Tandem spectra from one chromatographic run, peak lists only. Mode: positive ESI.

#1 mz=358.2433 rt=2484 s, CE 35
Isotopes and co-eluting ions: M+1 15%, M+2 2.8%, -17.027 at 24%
strong (>30%): 341.0831

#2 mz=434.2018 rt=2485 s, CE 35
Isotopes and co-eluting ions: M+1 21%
strong (>30%): 254.8762 258.8123 284.8995 294.9901
medium (5-30%): 189.0500 201.0700 219.0048 294.3541 302.0110 416.9142

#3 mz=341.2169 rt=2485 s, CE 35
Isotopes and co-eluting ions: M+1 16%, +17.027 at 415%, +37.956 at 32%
strong (>30%): 103.0005 132.9316 147.0188 207.0114
medium (5-30%): 177.0200 190.9431 221.0853 234.9447 253.0656 297.1943

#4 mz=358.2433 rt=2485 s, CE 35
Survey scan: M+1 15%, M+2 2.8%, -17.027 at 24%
strong (>30%): 342.1509
medium (5-30%): 341.0614

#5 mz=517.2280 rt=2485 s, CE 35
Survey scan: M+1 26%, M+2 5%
strong (>30%): 385.1751
medium (5-30%): 223.1732 499.2508
weak (<5%): 355.2554

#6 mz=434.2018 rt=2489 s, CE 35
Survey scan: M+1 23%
strong (>30%): 254.9954 258.9374 284.8938 294.8602
medium (5-30%): 189.0656 201.1393 219.0522 254.3163 258.2138 397.9336

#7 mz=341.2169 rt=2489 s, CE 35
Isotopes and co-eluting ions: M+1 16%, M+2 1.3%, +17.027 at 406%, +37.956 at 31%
strong (>30%): 102.9357 146.9867 206.9822
medium (5-30%): 133.0005 176.9406 190.9298 221.0214 234.8937 253.1983 297.1923

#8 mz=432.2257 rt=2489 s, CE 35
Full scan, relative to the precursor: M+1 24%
strong (>30%): 378.9255 396.9680
medium (5-30%): 396.2044 415.2798

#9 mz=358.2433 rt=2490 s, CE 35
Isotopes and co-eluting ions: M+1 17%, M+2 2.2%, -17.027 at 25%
strong (>30%): 342.2069
medium (5-30%): 341.4738
weak (<5%): 340.6149

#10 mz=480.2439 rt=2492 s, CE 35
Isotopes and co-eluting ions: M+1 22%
strong (>30%): 258.7912 295.0246 301.0417 318.1227 461.9258
medium (5-30%): 151.0232 169.0406 317.0424 444.2715 445.1107

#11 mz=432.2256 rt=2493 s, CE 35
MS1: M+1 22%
strong (>30%): 378.9652 396.9325
medium (5-30%): 396.3240

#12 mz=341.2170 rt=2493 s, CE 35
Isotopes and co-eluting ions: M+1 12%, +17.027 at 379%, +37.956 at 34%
strong (>30%): 103.0344 133.0739 146.9758 177.0093 207.0353
medium (5-30%): 190.8616 220.9195 253.1540 297.2774 323.1153

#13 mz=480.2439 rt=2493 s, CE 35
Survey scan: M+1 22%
strong (>30%): 351.0737 463.1200
medium (5-30%): 301.2424 302.1885 319.3093 333.3859 359.2330 423.3052 445.0950 453.2066

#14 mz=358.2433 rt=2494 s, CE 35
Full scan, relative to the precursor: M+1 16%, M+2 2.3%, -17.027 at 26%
strong (>30%): 342.0313
medium (5-30%): 340.7160

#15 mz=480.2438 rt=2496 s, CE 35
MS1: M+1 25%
strong (>30%): 258.7091 294.3237 295.0536 301.1260 317.3672 318.2183 462.1660 462.9820
medium (5-30%): 151.0518 169.0527

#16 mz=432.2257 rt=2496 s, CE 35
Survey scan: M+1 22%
strong (>30%): 378.9913 396.8899
medium (5-30%): 396.0591

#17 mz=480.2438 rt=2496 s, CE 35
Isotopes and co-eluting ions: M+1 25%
strong (>30%): 351.2574 463.1527
medium (5-30%): 301.0554 302.1075 319.2757 333.1047 405.2364 423.3055 437.2978 445.3711

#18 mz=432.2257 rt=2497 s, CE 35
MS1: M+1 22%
strong (>30%): 187.0639 228.9546 271.0891 380.1689 387.4682 389.2940 397.1858 397.9580 415.0886 416.3707

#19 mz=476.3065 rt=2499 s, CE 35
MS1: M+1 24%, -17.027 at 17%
strong (>30%): 459.1733
medium (5-30%): 385.2490

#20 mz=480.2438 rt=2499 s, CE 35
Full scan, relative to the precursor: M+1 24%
strong (>30%): 351.1370 463.2331
medium (5-30%): 333.2092 405.3069 423.3317 472.2951
weak (<5%): 235.0360 319.0110 407.4595 437.2567

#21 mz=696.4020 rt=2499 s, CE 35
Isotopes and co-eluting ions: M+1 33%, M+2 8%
strong (>30%): 517.2216
weak (<5%): 265.0726 309.1350 429.2458 473.2591

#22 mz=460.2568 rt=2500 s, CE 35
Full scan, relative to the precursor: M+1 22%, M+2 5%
strong (>30%): 378.8902
medium (5-30%): 396.9565
weak (<5%): 203.0547 248.9480 337.0308 396.3504 425.0529 442.2009 443.2069

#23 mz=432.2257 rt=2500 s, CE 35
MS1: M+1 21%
strong (>30%): 379.7860 397.9547 415.1874
medium (5-30%): 217.1294 253.2510 271.0543 371.1936 397.1419 405.1488 418.7572

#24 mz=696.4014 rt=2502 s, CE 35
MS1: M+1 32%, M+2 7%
strong (>30%): 517.1351
weak (<5%): 265.1287 309.0465 429.2887 473.1788

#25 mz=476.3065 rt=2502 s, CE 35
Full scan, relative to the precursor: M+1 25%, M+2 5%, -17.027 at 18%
strong (>30%): 459.0946
medium (5-30%): 385.2080

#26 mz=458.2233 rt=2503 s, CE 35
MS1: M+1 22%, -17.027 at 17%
strong (>30%): 320.7708 338.9191
medium (5-30%): 162.8901 264.8776 279.0837 293.2972 294.3331 338.1618 440.0697 440.7956

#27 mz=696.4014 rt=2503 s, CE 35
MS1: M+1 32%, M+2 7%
strong (>30%): 517.1360
medium (5-30%): 518.1282
weak (<5%): 265.0712 309.0463 429.2502 473.2219

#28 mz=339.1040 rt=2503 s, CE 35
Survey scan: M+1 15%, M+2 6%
strong (>30%): 146.9662
medium (5-30%): 321.1949
weak (<5%): 119.0157 163.0033 279.2260 293.2280 311.0593

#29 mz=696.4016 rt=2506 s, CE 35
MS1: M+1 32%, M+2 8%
strong (>30%): 517.1595
weak (<5%): 265.0659 309.0622 429.2241 473.1921

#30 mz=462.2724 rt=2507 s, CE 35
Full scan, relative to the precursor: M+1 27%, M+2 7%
strong (>30%): 409.0316
weak (<5%): 367.1214

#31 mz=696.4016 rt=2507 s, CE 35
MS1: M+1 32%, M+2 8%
strong (>30%): 517.1899
medium (5-30%): 518.1843
weak (<5%): 265.0883 309.0502 429.2752 473.1853 535.1896

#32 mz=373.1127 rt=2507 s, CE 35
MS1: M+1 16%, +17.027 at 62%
strong (>30%): 354.3015 355.2180
medium (5-30%): 232.9431 239.2314 255.2322 285.1824 297.2575 327.3606 341.0392 353.1002

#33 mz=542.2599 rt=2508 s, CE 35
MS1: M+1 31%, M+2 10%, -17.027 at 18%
strong (>30%): 327.2086 344.8583
medium (5-30%): 295.3120 361.3472 365.1941 411.2309 523.2496 524.2838
weak (<5%): 366.2189 525.0961

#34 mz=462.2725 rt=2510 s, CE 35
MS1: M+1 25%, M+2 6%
strong (>30%): 409.0291
weak (<5%): 366.9708

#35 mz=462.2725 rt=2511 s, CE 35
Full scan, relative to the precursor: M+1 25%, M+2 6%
strong (>30%): 410.1262
medium (5-30%): 301.0895 409.1349
weak (<5%): 368.1535 445.0874

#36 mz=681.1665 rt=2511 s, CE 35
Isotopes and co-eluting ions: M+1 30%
strong (>30%): 271.0778 433.0980 519.1066 595.0676
medium (5-30%): 637.0646 663.2292
weak (<5%): 475.1573

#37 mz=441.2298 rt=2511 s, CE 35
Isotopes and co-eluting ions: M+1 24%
strong (>30%): 205.0682 295.2288 423.2369
medium (5-30%): 147.0930 219.0760 277.1380
weak (<5%): 223.1278 294.2921 321.1093

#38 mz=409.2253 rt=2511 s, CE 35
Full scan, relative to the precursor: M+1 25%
strong (>30%): 147.0050 191.0042
medium (5-30%): 144.9897 235.0457 278.9417 320.9824 367.1492 391.2025
weak (<5%): 247.2674 380.7931

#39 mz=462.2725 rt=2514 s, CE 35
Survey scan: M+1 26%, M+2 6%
strong (>30%): 409.0260
weak (<5%): 366.9850

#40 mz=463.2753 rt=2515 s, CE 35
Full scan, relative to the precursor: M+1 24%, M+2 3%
strong (>30%): 410.0860
medium (5-30%): 409.4692
weak (<5%): 301.1743 368.2721

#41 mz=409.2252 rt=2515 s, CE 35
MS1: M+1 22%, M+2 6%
strong (>30%): 146.9344 190.8930
medium (5-30%): 235.0132 278.9064 367.1000 391.2938
weak (<5%): 189.1732 321.0178 381.2016

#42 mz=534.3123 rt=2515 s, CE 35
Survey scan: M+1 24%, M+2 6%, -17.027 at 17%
strong (>30%): 517.1655
medium (5-30%): 499.2329
weak (<5%): 235.0035 323.0883

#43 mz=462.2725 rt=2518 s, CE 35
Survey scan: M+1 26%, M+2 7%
strong (>30%): 409.4770 410.1758
weak (<5%): 301.0913 368.0720

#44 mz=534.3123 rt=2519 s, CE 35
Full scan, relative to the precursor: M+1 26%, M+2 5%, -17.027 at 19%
strong (>30%): 517.1756
medium (5-30%): 499.1749
weak (<5%): 323.0396

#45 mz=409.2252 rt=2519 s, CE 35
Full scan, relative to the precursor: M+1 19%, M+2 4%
strong (>30%): 146.9258 191.0041
medium (5-30%): 145.0359 235.1575 278.9339 321.2061 367.0432 381.3836 391.1216
weak (<5%): 232.8050

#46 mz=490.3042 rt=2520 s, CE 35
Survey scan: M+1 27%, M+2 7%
strong (>30%): 408.9986
medium (5-30%): 147.0678 190.9563 278.9360 366.9844
weak (<5%): 235.0443

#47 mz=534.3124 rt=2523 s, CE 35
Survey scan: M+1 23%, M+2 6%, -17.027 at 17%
strong (>30%): 517.1894
medium (5-30%): 499.2168
weak (<5%): 235.0558 323.0981

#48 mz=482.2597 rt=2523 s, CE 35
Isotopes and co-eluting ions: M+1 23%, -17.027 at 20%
strong (>30%): 465.3470
medium (5-30%): 320.2009 352.4178 409.2459 464.3808
weak (<5%): 284.2511 351.1090 392.2036 406.3952 453.3817

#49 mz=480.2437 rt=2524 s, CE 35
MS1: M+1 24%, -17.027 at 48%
strong (>30%): 422.2332 462.2364 466.2675
medium (5-30%): 249.0777 304.1705 398.4388 437.4505 444.2664 445.0000 471.0930

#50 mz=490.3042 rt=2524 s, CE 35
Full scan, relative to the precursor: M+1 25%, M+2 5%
strong (>30%): 409.0353
medium (5-30%): 147.0247 191.0095 279.0479 366.9797
weak (<5%): 234.9931 473.1647

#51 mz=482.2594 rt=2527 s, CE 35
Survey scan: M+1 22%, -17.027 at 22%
strong (>30%): 464.2664 465.2712
medium (5-30%): 351.1844 352.2256 421.3696 438.1921 454.4845 455.1602 472.8150 473.4489

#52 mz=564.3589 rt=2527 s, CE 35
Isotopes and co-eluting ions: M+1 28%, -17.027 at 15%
strong (>30%): 547.1745

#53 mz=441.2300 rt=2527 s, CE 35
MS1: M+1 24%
strong (>30%): 205.0390 295.2246 423.2455
medium (5-30%): 146.9560 219.1371 277.2346
weak (<5%): 174.9792 223.0792 321.2829

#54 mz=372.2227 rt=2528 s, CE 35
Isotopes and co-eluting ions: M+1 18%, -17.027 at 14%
strong (>30%): 355.1016
medium (5-30%): 309.0935
weak (<5%): 146.9624

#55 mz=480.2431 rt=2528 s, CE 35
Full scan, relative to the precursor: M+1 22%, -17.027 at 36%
strong (>30%): 462.1341 463.0199
medium (5-30%): 196.8602 399.1606 416.3950 421.2294 426.9533 444.4057 464.2580 471.3949

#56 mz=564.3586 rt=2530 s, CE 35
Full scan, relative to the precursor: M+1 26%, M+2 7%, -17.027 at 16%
strong (>30%): 547.1913

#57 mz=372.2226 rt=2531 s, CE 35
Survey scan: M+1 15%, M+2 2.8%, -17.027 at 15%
strong (>30%): 355.1376
medium (5-30%): 309.0513
weak (<5%): 147.0313 234.9180

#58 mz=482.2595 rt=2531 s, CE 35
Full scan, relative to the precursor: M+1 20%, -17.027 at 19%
strong (>30%): 351.1903 352.2222 464.1183 465.2495
medium (5-30%): 302.7830 378.2357 422.8457 446.2255 455.2799 473.3480

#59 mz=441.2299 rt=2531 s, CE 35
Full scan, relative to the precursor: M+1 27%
strong (>30%): 205.0504 295.2131 423.2044
medium (5-30%): 146.9987 219.1126 277.1996
weak (<5%): 175.2011 223.1717 321.2188

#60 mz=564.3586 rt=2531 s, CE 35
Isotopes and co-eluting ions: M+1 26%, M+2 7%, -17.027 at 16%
strong (>30%): 547.2601
medium (5-30%): 548.2976

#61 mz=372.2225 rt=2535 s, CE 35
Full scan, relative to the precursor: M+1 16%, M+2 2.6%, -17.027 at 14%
strong (>30%): 355.1043
medium (5-30%): 308.9498
weak (<5%): 147.0599 235.0009

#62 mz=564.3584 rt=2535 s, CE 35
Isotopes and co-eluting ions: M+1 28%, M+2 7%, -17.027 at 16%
strong (>30%): 547.1832
weak (<5%): 503.2112

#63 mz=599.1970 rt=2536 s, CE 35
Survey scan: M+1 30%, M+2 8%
strong (>30%): 563.1498 581.0467
medium (5-30%): 461.0338 527.1109 545.1055
weak (<5%): 479.1226 515.1657

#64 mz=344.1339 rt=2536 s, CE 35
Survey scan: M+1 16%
strong (>30%): 164.9581 326.2284 326.8533
medium (5-30%): 162.8731 325.1562
weak (<5%): 267.0302 311.2433

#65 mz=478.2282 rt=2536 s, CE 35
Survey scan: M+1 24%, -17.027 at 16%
strong (>30%): 432.9083 434.3936 460.3613
medium (5-30%): 271.2664 330.9757 397.0969 418.1359 442.1458 443.0728 469.0747

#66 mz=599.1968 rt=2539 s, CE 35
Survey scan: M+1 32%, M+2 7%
strong (>30%): 563.1160 581.0471
medium (5-30%): 461.1689 479.1185 527.1844 545.1797
weak (<5%): 485.3044 515.0959

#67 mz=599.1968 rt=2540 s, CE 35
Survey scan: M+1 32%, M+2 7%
strong (>30%): 564.1345 582.0936
medium (5-30%): 411.3018 461.0363 510.2875 541.6064 545.6326 546.2816 557.3317 571.5369

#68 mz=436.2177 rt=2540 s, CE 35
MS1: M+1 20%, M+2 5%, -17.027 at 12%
strong (>30%): 288.2426 363.2083 385.3637 390.3880 400.8805 407.9944 417.3807 418.1148 418.9939 421.2835

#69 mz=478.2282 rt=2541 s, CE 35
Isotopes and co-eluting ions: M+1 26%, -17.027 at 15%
strong (>30%): 425.0769 460.2327
medium (5-30%): 280.8929 397.2065 418.4228 423.9065 433.0172 434.3458 450.2125 461.2239

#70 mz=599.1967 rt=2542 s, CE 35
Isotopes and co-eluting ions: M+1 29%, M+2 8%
strong (>30%): 563.1230 580.9921
medium (5-30%): 461.1472 479.0549 527.1654 545.1550
weak (<5%): 485.2075 515.0825

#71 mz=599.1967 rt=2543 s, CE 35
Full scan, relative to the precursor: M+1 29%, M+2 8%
strong (>30%): 564.0250 581.9609
weak (<5%): 248.7303 460.1430 515.9588 528.3943 540.2695 554.2219 591.0340

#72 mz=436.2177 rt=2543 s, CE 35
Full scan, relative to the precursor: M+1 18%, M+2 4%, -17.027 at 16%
strong (>30%): 409.2153 418.2740
medium (5-30%): 274.0119 324.1930 352.1970 369.2460 376.1895 400.3633 401.1763 419.3142

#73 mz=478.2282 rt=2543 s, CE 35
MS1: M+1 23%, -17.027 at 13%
strong (>30%): 425.0764 442.7348
medium (5-30%): 424.2423 460.1114
weak (<5%): 396.1598 403.2001 423.1712 433.0892 461.0218 462.4376

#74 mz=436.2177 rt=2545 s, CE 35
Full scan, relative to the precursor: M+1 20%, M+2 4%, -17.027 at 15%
strong (>30%): 135.0862 137.1428 289.2628 321.0490 331.2083 381.4543 392.0906 407.2935 408.1122 418.1732

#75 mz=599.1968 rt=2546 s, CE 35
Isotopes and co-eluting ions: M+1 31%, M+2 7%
strong (>30%): 452.2830 461.9504 556.4050 564.0570 582.5121
medium (5-30%): 354.2272 433.0645 438.0554 486.3344 495.5099

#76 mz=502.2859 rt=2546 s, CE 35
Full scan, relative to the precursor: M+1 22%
strong (>30%): 323.0921
weak (<5%): 177.1540

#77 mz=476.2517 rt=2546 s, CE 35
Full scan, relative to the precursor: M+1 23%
strong (>30%): 423.1036
medium (5-30%): 422.4965 440.1044 440.9637
weak (<5%): 381.0401 459.2981

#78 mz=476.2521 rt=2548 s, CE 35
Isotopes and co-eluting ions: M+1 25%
strong (>30%): 422.9422
medium (5-30%): 440.7622
weak (<5%): 381.0924

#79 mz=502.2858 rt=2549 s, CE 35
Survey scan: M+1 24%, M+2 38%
strong (>30%): 323.1121
weak (<5%): 177.1940

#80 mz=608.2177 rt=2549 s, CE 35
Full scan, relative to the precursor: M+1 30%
strong (>30%): 205.0397 247.1488 289.0888 369.1506 375.0129 393.0275 410.9407 428.8120 589.2216 590.2580

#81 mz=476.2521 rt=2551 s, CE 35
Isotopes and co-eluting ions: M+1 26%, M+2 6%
strong (>30%): 422.9521
medium (5-30%): 440.1104 440.8772
weak (<5%): 381.0167

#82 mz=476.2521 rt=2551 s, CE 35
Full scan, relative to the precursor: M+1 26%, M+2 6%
strong (>30%): 423.3940 424.0790
medium (5-30%): 441.1889 441.8612
weak (<5%): 382.0797

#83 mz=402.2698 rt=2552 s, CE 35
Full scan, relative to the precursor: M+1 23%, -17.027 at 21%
strong (>30%): 385.0887

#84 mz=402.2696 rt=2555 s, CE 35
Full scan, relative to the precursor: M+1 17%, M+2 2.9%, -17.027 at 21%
strong (>30%): 385.1211

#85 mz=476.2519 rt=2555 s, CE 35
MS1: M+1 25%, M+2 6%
strong (>30%): 423.8602
medium (5-30%): 441.7073
weak (<5%): 381.8491

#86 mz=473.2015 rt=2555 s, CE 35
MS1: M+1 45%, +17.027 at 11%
strong (>30%): 235.1198 455.2076
medium (5-30%): 205.1374 207.0906 297.1740 309.2547 327.3581 367.1003 429.1227 437.3430

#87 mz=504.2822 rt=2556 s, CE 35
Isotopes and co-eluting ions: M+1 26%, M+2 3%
strong (>30%): 422.8742
medium (5-30%): 292.9919 381.2009 395.1660
weak (<5%): 205.0095 248.9874 335.0154 440.7512 486.2576 487.2603

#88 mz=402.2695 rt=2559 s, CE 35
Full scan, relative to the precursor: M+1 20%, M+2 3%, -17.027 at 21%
strong (>30%): 385.1287

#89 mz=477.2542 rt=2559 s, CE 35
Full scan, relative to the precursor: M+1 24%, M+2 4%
strong (>30%): 424.0685
medium (5-30%): 423.3242 441.0549 441.9392
weak (<5%): 382.1174 422.5125

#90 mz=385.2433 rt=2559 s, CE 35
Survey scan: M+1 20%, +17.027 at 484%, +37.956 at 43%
strong (>30%): 133.0392 147.0554 177.0950 221.1194 223.1035 297.0730 341.1522
medium (5-30%): 190.9736 205.0264 366.9275

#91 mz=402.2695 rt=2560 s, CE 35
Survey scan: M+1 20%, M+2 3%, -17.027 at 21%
strong (>30%): 385.1371 386.2675

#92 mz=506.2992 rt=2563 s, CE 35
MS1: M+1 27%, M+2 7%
strong (>30%): 453.0079
medium (5-30%): 411.0873
weak (<5%): 147.0401 190.9938 234.9675 278.9438

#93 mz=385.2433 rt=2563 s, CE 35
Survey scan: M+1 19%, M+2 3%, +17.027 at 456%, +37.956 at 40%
strong (>30%): 132.9638 146.9226 177.0137 205.1119 223.1584
medium (5-30%): 190.8771 221.1181 265.0128 297.1357 341.2310

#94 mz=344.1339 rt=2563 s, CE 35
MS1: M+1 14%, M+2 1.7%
strong (>30%): 298.1945 326.3218
medium (5-30%): 223.2529 263.0535 284.8804 286.2578 316.3586 317.6642 327.4020 330.1748

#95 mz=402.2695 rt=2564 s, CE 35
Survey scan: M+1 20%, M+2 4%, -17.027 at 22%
strong (>30%): 385.2079 386.2875

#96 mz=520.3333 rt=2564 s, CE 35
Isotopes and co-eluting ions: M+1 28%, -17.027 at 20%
strong (>30%): 503.2322
medium (5-30%): 429.1997

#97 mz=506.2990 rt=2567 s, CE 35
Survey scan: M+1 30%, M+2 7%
strong (>30%): 453.0144
medium (5-30%): 411.1003
weak (<5%): 147.0202 191.0290 235.0610 278.9669

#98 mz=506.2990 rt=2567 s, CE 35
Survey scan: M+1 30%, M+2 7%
strong (>30%): 454.0993
medium (5-30%): 412.0788 453.4232
weak (<5%): 146.9179 235.0025 236.0506 279.9659

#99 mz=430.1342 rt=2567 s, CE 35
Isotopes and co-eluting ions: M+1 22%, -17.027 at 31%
strong (>30%): 231.0490 248.9815 385.1570
medium (5-30%): 126.9862 147.0190 376.9352 394.9491 412.6562
weak (<5%): 248.1869 376.2655

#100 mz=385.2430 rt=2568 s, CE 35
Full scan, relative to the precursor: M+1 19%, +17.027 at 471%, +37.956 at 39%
strong (>30%): 147.0120 223.1069
medium (5-30%): 133.0152 177.0489 190.8370 205.1682 220.9613 265.0064 297.1766 341.2039

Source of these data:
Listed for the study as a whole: Petroselinum crispum, blank sample
MS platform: LTQ-FT (Thermo Fisher Scientific)
This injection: cultivar: Paramount; organism: Petroselinum crispum; treatment: greenhouse grown, 15N labeled
Study: LC-MS analysis of parsley
Accession: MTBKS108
